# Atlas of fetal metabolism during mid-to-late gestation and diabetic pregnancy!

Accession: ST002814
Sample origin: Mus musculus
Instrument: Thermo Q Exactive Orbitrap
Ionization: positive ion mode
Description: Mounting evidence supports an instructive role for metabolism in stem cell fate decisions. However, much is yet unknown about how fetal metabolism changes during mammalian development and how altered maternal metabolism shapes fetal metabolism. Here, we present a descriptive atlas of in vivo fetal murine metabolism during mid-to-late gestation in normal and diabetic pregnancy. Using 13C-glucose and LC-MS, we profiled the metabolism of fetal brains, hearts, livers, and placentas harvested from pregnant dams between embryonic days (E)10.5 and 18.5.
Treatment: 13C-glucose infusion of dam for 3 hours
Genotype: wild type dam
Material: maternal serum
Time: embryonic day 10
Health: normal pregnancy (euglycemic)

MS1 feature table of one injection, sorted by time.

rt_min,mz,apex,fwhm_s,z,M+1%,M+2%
25.75,202.2159,2.7e4,39,-,-,-
25.75,171.0898,7.2e3,39,-,-,-
25.75,242.2831,4.7e3,57,-,-,-
25.75,170.0808,4.3e3,53,-,-,-
25.75,223.1683,4.3e3,191,-,-,-
25.75,141.1270,4.2e3,25,-,-,-
25.75,237.1847,4.1e3,32,-,-,-
25.75,196.1174,3.9e3,128,-,-,-
25.81,199.1321,4.3e3,28,-,-,-
25.81,331.1721,4.0e3,39,-,-,-
25.81,344.0329,3.9e3,31,-,-,-
25.87,228.2677,8.7e3,60,-,-,-
25.87,195.1374,3.9e3,28,-,-,-
25.93,212.0577,1.8e4,21,-,-,-
25.93,212.1153,8.0e3,21,-,-,-
25.93,468.3877,4.8e3,28,-,-,-
25.93,201.1479,4.5e3,178,-,-,-
25.93,209.0594,4.5e3,57,-,-,-
25.93,154.1221,3.8e3,25,-,-,-
26.04,212.0096,1.8e4,25,-,-,-
26.04,104.0989,4.9e3,99,-,-,-
26.04,316.2831,4.5e3,142,-,-,-
26.10,239.1280,5.6e3,174,-,-,-
26.16,257.2210,4.6e3,153,-,-,-
26.16,268.1532,4.3e3,46,-,-,-
26.16,242.1742,4.2e3,78,-,-,-
26.16,104.0594,4.2e3,18,-,-,-
26.16,205.1429,4.0e3,70,-,-,-
26.22,171.0879,1.2e4,31,-,-,-
26.22,171.1051,5.5e3,158,-,-,-
26.22,194.1534,5.0e3,56,-,-,-
26.22,170.1536,4.5e3,49,-,-,-
26.22,127.0751,3.9e3,35,-,-,-
26.34,213.1950,6.7e3,73,-,-,-
26.34,111.0805,4.4e3,46,-,-,-
26.34,140.0702,4.3e3,176,-,-,-
26.34,324.1429,4.3e3,67,-,-,-
26.34,288.1945,4.1e3,49,-,-,-
26.34,617.1777,3.5e3,21,-,-,-
26.39,200.2366,8.4e3,84,-,-,-
